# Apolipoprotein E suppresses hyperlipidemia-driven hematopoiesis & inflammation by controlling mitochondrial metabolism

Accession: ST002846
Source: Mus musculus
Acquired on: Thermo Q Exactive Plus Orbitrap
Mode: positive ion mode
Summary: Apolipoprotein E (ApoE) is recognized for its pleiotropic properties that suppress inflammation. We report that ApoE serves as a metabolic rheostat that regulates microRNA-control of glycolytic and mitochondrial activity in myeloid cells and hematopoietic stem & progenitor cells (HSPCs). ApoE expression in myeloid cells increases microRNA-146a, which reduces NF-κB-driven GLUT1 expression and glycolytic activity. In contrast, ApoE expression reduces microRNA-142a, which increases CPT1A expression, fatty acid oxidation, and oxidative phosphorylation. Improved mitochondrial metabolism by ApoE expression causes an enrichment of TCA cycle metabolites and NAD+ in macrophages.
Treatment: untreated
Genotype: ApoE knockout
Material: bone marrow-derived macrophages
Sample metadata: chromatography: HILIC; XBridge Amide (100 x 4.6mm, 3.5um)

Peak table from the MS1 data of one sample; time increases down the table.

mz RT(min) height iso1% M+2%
67.2485 9.30 8.8e5 - -
436.0120 9.30 4.8e5 - -
187.0882 9.30 4.7e5 - -
381.0119 9.30 3.3e5 - -
160.0343 9.30 1.6e5 - -
84.6672 9.30 1.4e5 - -
146.0126 9.33 6.1e5 - -
433.0437 9.33 4.7e5 - -
108.2497 9.33 3.8e5 - -
104.9853 9.33 3.7e5 - -
186.9757 9.33 3.0e5 - -
105.0383 9.36 7.0e5 - -
187.0260 9.36 3.6e5 - -
106.0393 9.39 8.7e5 - -
871.9923 9.39 6.4e5 53 -
418.9887 9.39 5.6e5 - -
78.0314 9.39 5.0e5 - -
500.9914 9.39 4.9e5 - -
64.0214 9.39 4.5e5 - -
738.9668 9.39 3.4e5 - -
664.9967 9.39 3.3e5 - -
597.0283 9.41 1.1e6 - -
515.0471 9.41 8.0e5 - -
679.0709 9.41 4.3e5 - -
187.0146 9.41 3.7e5 - -
526.9881 9.41 2.8e5 - -
268.9620 9.41 2.5e5 - -
186.9401 9.41 2.1e5 - -
62.4864 9.41 1.8e5 - -
65.0130 9.44 9.2e5 - -
206.0398 9.44 5.3e5 - -
790.9906 9.44 3.3e5 - -
90.9766 9.44 2.8e5 - -
105.0458 9.47 8.1e5 - -
186.9658 9.47 5.4e5 - -
187.0227 9.47 5.2e5 - -
64.0098 9.47 5.2e5 - -
104.9804 9.47 4.9e5 - -
147.0158 9.47 4.5e5 - -
105.0045 9.47 4.0e5 - -
190.0024 9.47 2.1e5 - -
105.0542 9.47 1.9e5 - -
514.9667 9.49 8.0e5 - -
75.4437 9.52 1.0e6 - -
803.0192 9.52 1.0e6 - -
84.5550 9.52 6.8e5 - -
93.6681 9.52 6.4e5 - -
639.0142 9.52 5.6e5 - -
93.6662 9.52 4.3e5 - -
128.7504 9.52 2.9e5 - -
310.0252 9.52 2.9e5 - -
149.2512 9.52 1.8e5 - -
80.0004 9.52 1.8e5 - -
627.0182 9.52 1.5e5 - -
148.0230 9.55 5.1e5 - -
682.0190 9.55 4.5e5 - -
186.9007 9.55 4.1e5 - -
63.9969 9.55 4.0e5 - -
268.8346 9.55 3.8e5 - -
104.9526 9.55 3.3e5 - -
105.0388 9.58 7.2e5 - -
186.9764 9.58 3.6e5 - -
656.9645 9.58 3.4e5 - -
885.5220 9.58 2.6e5 - -
123.0028 9.58 2.5e5 - -
655.9703 9.58 1.8e5 - -
187.0900 9.60 4.2e5 - -
64.0347 9.63 4.0e5 - -
831.9933 9.63 2.5e5 - -
269.1601 9.66 4.6e5 - -
146.0238 9.66 4.1e5 - -
351.2419 9.66 2.6e5 - -
160.0345 9.66 1.8e5 - -
186.9813 9.68 7.5e5 - -
399.9997 9.68 7.0e5 - -
272.0063 9.68 6.5e5 - -
872.4947 9.68 6.0e5 - -
844.5199 9.68 2.7e5 - -
746.9990 9.68 2.6e5 - -
84.6670 9.68 2.2e5 - -
686.9989 9.68 2.1e5 - -
354.0087 9.71 4.6e5 - -
187.0151 9.71 3.9e5 - -
153.9908 9.74 1.1e6 - -
317.9967 9.74 9.7e5 - -
728.0013 9.74 4.8e5 - -
482.0032 9.74 4.4e5 - -
110.0270 9.74 3.6e5 - -
613.9860 9.74 3.2e5 - -
269.0261 9.74 3.1e5 - -
122.9643 9.74 2.3e5 - -
235.9941 9.77 8.8e5 - -
367.9783 9.77 4.5e5 - -
310.0567 9.77 3.9e5 - -
803.5197 9.77 3.4e5 - -
775.5266 9.77 2.9e5 80 -
820.9710 9.77 2.3e5 - -
186.9666 9.79 5.9e5 - -
268.9491 9.79 5.7e5 - -
810.0037 9.79 5.4e5 - -
64.0102 9.79 5.0e5 - -
332.0386 9.79 5.0e5 - -
269.0502 9.79 3.6e5 - -
81.9878 9.79 3.6e5 - -
611.5222 9.79 3.5e5 - -
64.0121 9.79 3.5e5 - -
422.0492 9.79 2.3e5 - -
694.9853 9.82 9.3e5 19 -
872.0428 9.82 7.0e5 - -
258.0433 9.82 6.0e5 - -
816.5277 9.82 4.9e5 - -
175.0453 9.82 4.6e5 - -
414.0408 9.82 4.0e5 - -
449.9817 9.82 3.9e5 - -
63.9785 9.82 1.2e5 - -
776.9873 9.85 8.7e5 - -
734.5231 9.85 8.0e5 - -
285.9759 9.85 6.3e5 - -
693.5244 9.85 6.2e5 - -
204.9674 9.85 4.2e5 - -
144.9821 9.85 3.1e5 - -
474.0062 9.85 3.0e5 - -
266.0973 9.87 9.4e5 - -
105.0459 9.87 7.0e5 - -
340.0463 9.87 5.9e5 - -
170.0325 9.87 4.8e5 - -
203.9727 9.87 3.7e5 - -
286.9702 9.90 6.4e5 - -
136.0481 9.90 5.7e5 - -
769.0001 9.90 4.3e5 - -
762.5177 9.90 2.8e5 - -
491.9664 9.90 2.0e5 - -
410.0384 9.93 1.0e6 - -
820.0509 9.93 4.6e5 - -
858.9895 9.93 4.3e5 - -
105.0314 9.93 3.4e5 - -
224.1854 9.93 3.3e5 - -
656.0473 9.96 5.6e5 - -
120.0655 9.96 5.5e5 - -
162.0501 9.96 2.4e5 - -
574.0444 9.98 8.0e5 - -
738.0490 9.98 7.7e5 - -
626.9849 9.98 4.5e5 - -
851.0022 9.98 3.9e5 - -
531.9848 9.98 3.5e5 - -
350.9248 9.98 1.8e5 - -
187.0065 10.01 8.9e5 - -
450.9770 10.01 2.3e5 - -
597.0285 10.04 9.7e5 - -
269.0304 10.04 2.6e5 - -
171.1491 10.04 2.3e5 - -
146.0812 10.04 2.3e5 - -
596.9602 10.07 4.8e5 - -
872.9929 10.07 1.7e5 - -
350.7613 10.07 1.7e5 - -
187.0451 10.09 1.0e6 - -
597.0486 10.09 5.4e5 - -
368.9724 10.09 3.1e5 - -
176.0660 10.09 2.3e5 - -
433.0284 10.12 9.1e5 - -
123.0028 10.12 2.4e5 - -
166.0169 10.12 2.0e5 - -
84.6678 10.12 1.6e5 - -
436.0798 10.15 6.8e5 - -
229.1408 10.15 4.8e5 - -
268.8390 10.15 4.1e5 - -
872.4933 10.15 3.5e5 - -
66.4450 10.15 2.9e5 - -
600.0856 10.15 2.5e5 - -
269.0440 10.15 2.5e5 - -
354.0767 10.17 8.7e5 - -
518.0827 10.17 5.2e5 - -
244.0788 10.17 3.1e5 - -
66.4441 10.17 2.3e5 - -
556.9943 10.17 1.8e5 - -
105.0458 10.20 6.8e5 - -
332.0953 10.20 6.6e5 - -
146.0249 10.20 5.5e5 - -
667.9879 10.20 4.1e5 - -
392.0274 10.20 3.5e5 - -
820.9711 10.23 2.1e5 - -
462.0312 10.26 5.7e5 - -
87.7490 10.26 5.2e5 - -
626.0355 10.26 4.8e5 - -
858.0274 10.26 4.6e5 - -
708.9884 10.26 3.4e5 - -
721.5167 10.26 3.0e5 - -
813.9968 10.26 2.4e5 - -
568.4905 10.26 2.3e5 - -
160.0344 10.26 2.2e5 - -
366.0116 10.28 9.1e5 - -
612.0200 10.28 6.9e5 - -
146.0129 10.28 6.8e5 - -
544.0343 10.28 5.6e5 - -
186.9731 10.28 3.5e5 - -
268.8354 10.28 3.3e5 - -
217.0055 10.28 2.2e5 - -
202.0062 10.31 8.8e5 - -
694.0227 10.31 4.8e5 - -
776.0251 10.31 4.8e5 - -
